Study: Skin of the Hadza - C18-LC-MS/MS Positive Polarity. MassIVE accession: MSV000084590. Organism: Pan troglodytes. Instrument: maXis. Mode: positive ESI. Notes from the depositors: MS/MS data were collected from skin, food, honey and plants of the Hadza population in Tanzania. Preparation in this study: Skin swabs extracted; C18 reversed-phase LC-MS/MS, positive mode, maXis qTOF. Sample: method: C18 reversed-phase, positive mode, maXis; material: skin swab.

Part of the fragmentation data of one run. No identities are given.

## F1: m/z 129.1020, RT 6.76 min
128.031=23, 128.074=23, 128.953=23, 129.072=28, 129.101=100

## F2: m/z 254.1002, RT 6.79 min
87.004=22, 99.119=21, 112.078=18, 136.930=21, 140.046=21, 150.095=9, 155.078=23, 158.078=23, 163.150=27, 172.098=100, 173.100=22, 186.114=23, 192.943=18, 194.052=18, 194.080=16, 194.956=21, 212.933=19, 216.952=18, 219.198=9, 238.138=17, 239.147=22, 251.977=14

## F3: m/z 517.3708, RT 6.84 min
132.994=18, 138.090=17, 180.996=15, 203.911=27, 222.896=13, 229.107=17, 233.193=23, 248.116=12, 261.106=15, 315.180=15, 326.871=16, 341.242=13, 383.164=16, 411.657=13, 414.396=22, 427.917=12, 460.406=20, 474.133=16, 498.327=17, 501.363=13, 515.217=18, 517.366=100

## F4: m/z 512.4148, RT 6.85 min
99.119=65, 125.985=58, 133.083=43, 135.007=67, 147.049=54, 154.069=45, 189.109=39, 195.116=35, 259.070=37, 263.083=47, 297.233=71, 327.198=78, 330.981=54, 387.183=47, 388.271=56, 410.963=42, 469.385=78, 476.066=51, 484.186=54, 492.419=54, 495.393=100, 512.416=85

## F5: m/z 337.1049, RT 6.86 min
90.064=16, 167.071=20, 179.088=21, 212.124=18, 226.909=22, 228.953=17, 236.979=19, 243.227=16, 250.962=14, 256.915=25, 257.983=15, 263.167=21, 275.278=23, 285.280=22, 296.031=25, 299.235=22, 301.271=15, 309.145=15, 319.284=43, 320.282=22, 335.163=18, 337.103=100

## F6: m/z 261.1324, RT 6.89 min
97.992=19, 100.075=10, 132.982=10, 152.042=17, 162.002=14, 184.093=11, 186.822=12, 187.045=15, 193.075=12, 200.128=13, 212.156=12, 231.984=10, 245.216=14, 261.132=100

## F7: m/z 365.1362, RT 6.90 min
83.030=42, 105.034=47, 111.114=60, 158.091=55, 195.017=47, 209.172=74, 249.016=51, 250.119=39, 254.102=42, 255.099=53, 264.158=52, 296.299=39, 303.176=43, 307.261=54, 309.831=59, 320.180=38, 322.122=54, 329.179=46, 349.002=51, 359.265=39, 363.134=44, 365.138=100

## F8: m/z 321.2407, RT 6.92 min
180.179=96, 209.210=19, 223.181=54, 252.973=53, 263.215=51, 277.954=100, 278.090=50, 278.279=23, 281.202=66, 294.925=39, 305.250=36, 305.365=13, 319.164=63

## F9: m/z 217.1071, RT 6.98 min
90.980=21, 134.102=26, 145.072=31, 156.896=32, 158.079=34, 175.081=20, 183.097=16, 190.966=25, 205.098=3, 217.105=100

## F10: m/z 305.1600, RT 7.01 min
111.115=29, 152.996=47, 163.115=44, 180.976=5, 196.852=4, 219.176=36, 220.063=33, 227.987=44, 235.145=48, 235.209=40, 242.891=34, 264.910=26, 287.243=34, 303.117=33, 303.226=33, 305.162=100

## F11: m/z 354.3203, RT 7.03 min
85.047=16, 97.110=16, 99.062=15, 100.062=19, 103.057=18, 109.105=15, 113.081=17, 115.057=20, 131.095=24, 135.086=30, 152.111=18, 165.101=19, 166.091=19, 185.160=16, 233.886=17, 261.232=16, 320.262=18, 331.301=47, 333.299=20, 338.274=16, 349.323=26, 354.319=100

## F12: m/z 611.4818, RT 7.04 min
76.078=72, 81.036=67, 85.104=65, 101.098=75, 117.090=56, 155.177=56, 169.196=100, 175.128=50, 177.109=52, 241.102=57, 281.119=49, 309.230=49, 311.329=75, 313.256=60, 320.273=55, 365.825=49, 370.391=53, 406.038=51, 445.450=54, 485.448=49, 501.479=56, 559.777=52

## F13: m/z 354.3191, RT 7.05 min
95.016=39, 99.063=43, 105.073=38, 111.114=33, 113.078=53, 113.131=35, 117.077=52, 119.091=36, 127.095=39, 175.157=52, 266.918=39, 269.083=37, 284.130=41, 290.879=44, 295.256=34, 313.285=40, 320.259=38, 331.170=42, 331.307=100, 331.351=38, 332.303=53, 354.318=90

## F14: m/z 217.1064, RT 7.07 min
85.040=23, 105.034=27, 133.022=25, 143.998=26, 150.022=35, 152.988=22, 175.131=11, 194.959=29, 201.151=30, 203.143=11, 215.155=19, 217.104=100

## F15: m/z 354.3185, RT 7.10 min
99.063=50, 111.064=32, 113.080=33, 136.079=21, 142.169=28, 143.047=30, 147.086=21, 149.103=24, 173.040=19, 187.097=29, 221.213=21, 233.193=22, 240.222=19, 283.222=20, 313.210=20, 313.297=43, 331.303=81, 331.372=22, 332.303=27, 349.300=31, 350.308=33, 354.319=100

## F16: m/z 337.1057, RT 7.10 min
99.081=36, 130.064=39, 161.976=21, 164.932=32, 169.193=40, 170.154=26, 210.906=23, 250.902=25, 257.116=21, 267.194=21, 274.217=32, 277.162=22, 277.914=3, 279.075=30, 291.221=34, 293.843=23, 320.272=32, 335.158=14, 335.227=7, 335.278=30, 335.312=30, 337.103=100

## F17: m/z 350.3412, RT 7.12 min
80.943=14, 85.100=16, 89.074=21, 90.972=13, 97.106=26, 125.094=17, 133.089=16, 165.160=21, 182.156=19, 186.092=17, 191.077=15, 257.001=14, 293.226=15, 294.157=22, 304.271=16, 307.201=13, 308.139=18, 309.152=15, 320.938=15, 333.298=21, 334.151=23, 350.343=100

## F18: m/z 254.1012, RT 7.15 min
87.043=40, 126.967=37, 131.066=35, 159.112=12, 170.149=42, 172.097=100, 239.142=15, 252.170=15

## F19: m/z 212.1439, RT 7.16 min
83.084=36, 110.002=12, 110.107=26, 113.100=26, 121.957=31, 123.121=8, 130.091=21, 135.105=39, 140.039=16, 153.035=28, 177.107=35, 190.095=41, 193.194=25, 194.922=34, 212.147=100

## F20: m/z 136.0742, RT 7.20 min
116.961=11, 136.073=100

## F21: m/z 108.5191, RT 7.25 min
90.295=100, 98.010=95

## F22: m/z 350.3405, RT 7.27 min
108.080=38, 111.081=32, 113.973=22, 141.131=39, 145.019=21, 147.001=28, 151.096=23, 166.084=33, 234.191=27, 239.106=27, 266.017=24, 273.021=28, 286.189=21, 290.259=19, 302.301=27, 305.240=22, 310.974=21, 311.293=20, 333.302=27, 348.257=34, 348.335=24, 350.345=100

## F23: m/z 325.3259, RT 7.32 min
169.134=32, 213.113=53, 223.084=46, 238.157=25, 253.109=37, 264.185=36, 265.712=4, 268.859=33, 283.869=33, 284.034=26, 284.272=27, 285.295=49, 286.189=31, 291.273=33, 297.094=12, 323.252=12, 323.313=26, 325.327=100

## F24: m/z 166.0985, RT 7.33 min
84.961=11, 110.059=9, 123.004=12, 124.051=12, 124.086=54, 125.069=10, 125.093=12, 134.079=9, 158.014=9, 162.016=14, 166.100=100

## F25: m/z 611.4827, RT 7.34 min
97.101=48, 99.086=51, 131.071=49, 153.163=52, 171.097=44, 217.181=48, 224.101=43, 253.291=100, 311.326=69, 312.271=48, 312.346=47, 312.772=48, 339.311=48, 341.776=43, 345.000=43, 369.371=68, 370.320=61, 378.335=48, 380.028=45, 427.426=52, 515.202=52, 583.459=47

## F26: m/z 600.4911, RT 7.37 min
99.119=78, 117.089=61, 128.160=100, 131.073=80, 143.091=67, 155.056=61, 175.136=54, 186.114=61, 189.050=59, 197.225=66, 234.170=57, 279.169=62, 285.120=65, 291.230=76, 293.997=67, 311.333=56, 339.208=59, 373.809=55, 378.336=62, 407.288=63, 552.147=67, 597.353=57

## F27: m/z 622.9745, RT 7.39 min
83.059=12, 100.046=12, 127.151=10, 169.191=10, 181.200=12, 198.120=10, 205.189=11, 229.921=12, 247.935=12, 253.291=20, 292.268=14, 301.172=12, 311.333=22, 312.346=13, 331.207=10, 336.146=10, 339.142=11, 533.282=10, 612.476=12, 618.068=15, 620.501=21, 622.979=100

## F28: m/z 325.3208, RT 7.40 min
82.986=25, 88.046=4, 129.107=43, 135.119=38, 152.951=26, 154.064=35, 157.132=28, 164.061=44, 168.184=48, 184.979=19, 223.131=37, 225.779=37, 251.076=17, 281.284=48, 282.318=38, 283.132=28, 285.026=23, 285.284=26, 286.289=36, 309.688=31, 323.312=48, 325.324=100

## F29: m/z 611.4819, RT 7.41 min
81.035=45, 111.070=52, 111.124=55, 117.090=95, 166.099=51, 170.035=64, 172.097=45, 175.134=100, 239.826=57, 253.292=50, 270.265=54, 311.333=49, 331.279=51, 336.102=46, 341.288=67, 369.377=47, 370.369=81, 410.122=56, 427.413=50, 428.433=50, 503.471=57, 599.442=46

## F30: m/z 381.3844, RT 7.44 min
117.088=34, 125.094=38, 139.151=36, 140.041=31, 141.102=34, 161.097=34, 181.162=33, 214.263=34, 219.175=55, 243.128=45, 262.078=36, 307.167=41, 311.313=33, 320.109=32, 321.248=66, 327.152=35, 338.345=51, 362.342=32, 364.374=41, 379.329=50, 379.372=40, 381.384=100

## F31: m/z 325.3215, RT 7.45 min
97.104=37, 127.146=39, 144.120=27, 155.120=37, 182.194=40, 193.105=24, 223.187=30, 236.093=27, 252.236=33, 253.222=31, 259.064=30, 261.891=38, 278.245=31, 280.955=40, 283.138=24, 286.830=45, 292.223=44, 295.279=30, 307.250=54, 323.208=48, 323.300=26, 325.323=100

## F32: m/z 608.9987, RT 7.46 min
97.099=28, 113.131=34, 117.091=100, 118.097=29, 155.107=33, 155.185=28, 169.193=35, 183.212=33, 253.291=39, 289.209=27, 311.328=50, 323.122=28, 341.290=30, 369.381=27, 370.303=26, 399.827=30, 427.408=26, 467.376=26, 527.246=29, 546.376=28, 606.256=31, 607.440=25

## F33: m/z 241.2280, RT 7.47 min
85.102=88, 87.043=19, 154.074=51, 160.918=46, 174.938=45, 199.071=35, 199.223=26, 241.227=100

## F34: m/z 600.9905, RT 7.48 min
99.116=44, 111.116=57, 115.072=45, 117.094=100, 127.149=48, 175.141=62, 215.102=40, 233.178=42, 311.330=81, 313.157=40, 329.222=47, 349.269=47, 350.267=40, 361.306=49, 370.363=44, 376.800=49, 407.297=42, 415.761=40, 457.187=52, 474.219=41, 500.255=40, 509.399=46

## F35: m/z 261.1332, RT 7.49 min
97.064=12, 107.966=12, 172.102=20, 177.094=10, 205.141=14, 221.960=5, 226.096=16, 243.085=15, 243.231=11, 245.219=10, 259.119=13, 261.132=100

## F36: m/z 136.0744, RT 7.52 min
96.071=19, 116.966=15, 118.068=19, 136.076=100

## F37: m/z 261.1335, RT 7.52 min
158.968=5, 159.116=22, 161.116=19, 195.032=24, 238.035=17, 261.133=100

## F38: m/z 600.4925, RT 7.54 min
85.103=72, 113.134=68, 115.076=47, 117.094=100, 127.145=59, 139.152=50, 146.096=66, 169.197=51, 170.204=57, 217.106=57, 230.211=57, 233.182=52, 237.211=67, 243.731=61, 252.061=64, 312.338=50, 349.250=48, 368.670=77, 389.227=49, 402.781=67, 407.303=59, 598.480=49

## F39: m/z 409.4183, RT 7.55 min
87.043=58, 89.062=58, 97.099=52, 111.080=47, 111.121=55, 124.083=48, 155.054=47, 167.080=50, 180.174=48, 184.915=55, 247.252=65, 303.310=56, 323.843=50, 324.022=51, 338.344=47, 341.281=51, 363.364=67, 377.340=67, 380.335=50, 391.362=63, 407.334=55, 409.424=100

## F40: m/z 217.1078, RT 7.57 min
139.986=24, 145.091=5, 158.079=18, 160.040=18, 176.114=16, 180.987=19, 198.051=21, 201.877=5, 217.106=100

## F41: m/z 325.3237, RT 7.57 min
97.099=23, 125.160=5, 126.051=29, 129.107=48, 159.086=50, 168.985=23, 203.905=79, 269.300=44, 272.182=25, 281.260=26, 282.315=62, 308.288=33, 323.278=32, 323.344=49, 323.807=5, 325.320=100

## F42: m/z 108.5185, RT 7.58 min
108.080=71, 108.519=100

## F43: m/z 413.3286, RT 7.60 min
107.967=15, 125.033=21, 143.961=18, 201.056=20, 212.102=19, 214.906=14, 226.905=14, 283.281=15, 291.970=14, 305.328=19, 310.915=19, 313.001=14, 340.136=14, 343.942=14, 357.024=17, 371.163=16, 371.190=18, 373.311=15, 375.111=13, 396.422=16, 398.297=15, 413.327=100

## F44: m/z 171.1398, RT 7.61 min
87.043=42, 111.054=13, 129.067=40, 152.063=47, 171.141=100

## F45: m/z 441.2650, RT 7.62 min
155.118=30, 213.102=36, 217.082=21, 239.230=20, 247.896=27, 251.146=34, 290.017=20, 313.286=28, 317.297=26, 326.273=20, 327.830=30, 330.214=19, 348.321=41, 371.155=18, 376.325=22, 379.386=33, 393.317=23, 402.327=19, 422.354=25, 438.465=18, 439.373=20, 441.271=100

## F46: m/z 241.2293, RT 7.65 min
85.104=62, 87.043=56, 127.163=43, 159.078=52, 175.977=44, 196.147=26, 198.224=32, 212.114=22, 241.229=100

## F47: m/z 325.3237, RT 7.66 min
86.098=28, 95.084=15, 132.986=26, 141.167=23, 153.090=34, 153.166=24, 168.074=16, 169.127=32, 186.115=18, 199.183=28, 210.124=35, 211.113=26, 212.079=24, 213.105=28, 215.898=14, 262.164=17, 282.315=27, 287.048=23, 303.282=23, 304.266=26, 305.155=18, 325.323=100

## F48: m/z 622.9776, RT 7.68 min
81.031=10, 97.103=15, 99.117=11, 117.096=9, 125.131=14, 155.181=10, 169.196=10, 183.212=10, 253.292=18, 302.711=10, 310.853=11, 312.270=20, 369.375=10, 370.376=12, 429.267=10, 466.939=10, 611.984=20, 620.003=16, 620.512=27, 621.010=24, 621.430=12, 622.976=100

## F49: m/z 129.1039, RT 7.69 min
77.893=40, 102.043=4, 129.103=100

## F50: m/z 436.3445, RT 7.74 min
87.056=22, 97.103=19, 138.089=17, 143.118=19, 252.886=17, 271.268=22, 325.265=18, 332.298=17, 333.336=17, 341.314=18, 346.343=20, 360.326=32, 361.328=30, 375.177=21, 389.890=17, 391.332=22, 394.402=24, 406.328=64, 419.360=18, 420.354=19, 421.301=19, 436.349=100

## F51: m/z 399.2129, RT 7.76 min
156.137=19, 167.085=16, 172.097=19, 183.076=23, 184.891=18, 230.995=19, 254.103=20, 255.154=18, 266.919=18, 293.248=28, 297.293=22, 298.326=21, 315.128=18, 333.171=19, 339.201=21, 351.344=23, 359.315=18, 362.329=15, 382.361=18, 383.271=21, 397.106=18, 399.213=100

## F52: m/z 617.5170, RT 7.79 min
117.091=54, 124.078=27, 159.141=37, 171.128=29, 175.130=39, 254.295=48, 266.169=34, 309.779=29, 311.331=100, 337.106=42, 341.301=30, 341.795=30, 351.250=28, 367.840=28, 369.369=74, 370.302=31, 370.366=33, 428.427=28, 602.577=29, 609.004=44, 611.996=37, 612.494=36

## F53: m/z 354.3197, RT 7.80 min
97.105=66, 101.041=50, 131.087=31, 132.095=27, 147.085=29, 158.098=27, 165.104=27, 184.142=30, 187.988=34, 224.148=35, 283.213=30, 295.140=31, 295.289=35, 309.282=37, 309.324=32, 313.171=62, 313.302=42, 331.302=100, 352.122=34, 352.289=35, 352.339=33, 354.318=33

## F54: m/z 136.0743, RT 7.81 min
96.989=2, 121.085=29, 136.074=100

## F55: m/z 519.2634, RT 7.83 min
166.094=6, 171.040=3, 205.106=3, 239.103=3, 251.051=4, 251.139=4, 269.109=4, 275.078=5, 276.941=3, 302.216=5, 308.126=4, 321.239=4, 394.302=4, 402.142=3, 413.140=4, 440.764=3, 489.223=3, 499.115=4, 513.073=3, 517.397=3, 517.510=3, 519.265=100

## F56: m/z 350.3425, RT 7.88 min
97.068=19, 98.091=19, 103.037=20, 126.129=24, 162.058=22, 179.177=30, 197.158=16, 212.209=18, 219.161=16, 227.210=23, 232.124=13, 233.225=17, 237.189=29, 238.209=20, 247.182=22, 267.245=18, 305.264=12, 309.209=19, 320.245=12, 321.319=25, 348.243=18, 350.345=100

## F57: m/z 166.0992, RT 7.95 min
80.052=11, 122.078=10, 124.088=54, 125.080=17, 125.982=9, 126.060=6, 149.028=10, 164.176=6, 166.100=100

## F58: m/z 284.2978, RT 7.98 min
80.946=13, 88.076=16, 97.105=18, 101.069=20, 103.076=13, 116.973=13, 135.116=21, 172.166=13, 195.107=9, 200.051=20, 211.119=15, 211.191=24, 220.911=15, 224.078=18, 228.249=18, 229.199=19, 238.100=17, 238.882=11, 243.183=26, 265.253=24, 282.225=23, 284.300=100

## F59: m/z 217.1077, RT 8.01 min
129.074=20, 145.106=8, 174.110=12, 190.997=12, 217.107=100

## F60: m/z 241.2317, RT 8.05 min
113.135=61, 124.938=5, 143.114=28, 173.102=36, 187.108=48, 188.020=47, 190.871=5, 195.125=30, 226.086=52, 241.231=100

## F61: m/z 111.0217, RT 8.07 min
88.006=39, 97.010=38, 100.014=100, 101.094=15, 106.892=13, 109.022=55

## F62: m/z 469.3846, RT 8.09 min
90.978=24, 123.114=14, 155.100=26, 175.115=15, 192.129=38, 246.124=20, 283.977=15, 301.214=16, 329.167=15, 331.957=13, 352.262=14, 369.025=17, 402.299=14, 420.860=15, 429.238=14, 451.284=18, 466.394=13, 466.488=13, 467.257=16, 467.493=14, 467.524=13, 469.384=100

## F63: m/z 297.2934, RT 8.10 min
125.094=26, 131.075=38, 184.080=39, 195.131=41, 196.115=31, 215.001=46, 227.959=23, 235.895=21, 239.239=21, 253.280=34, 254.297=31, 257.251=32, 258.254=23, 265.133=26, 270.910=24, 276.267=18, 280.180=27, 281.063=36, 294.063=18, 295.233=26, 295.281=23, 297.292=100
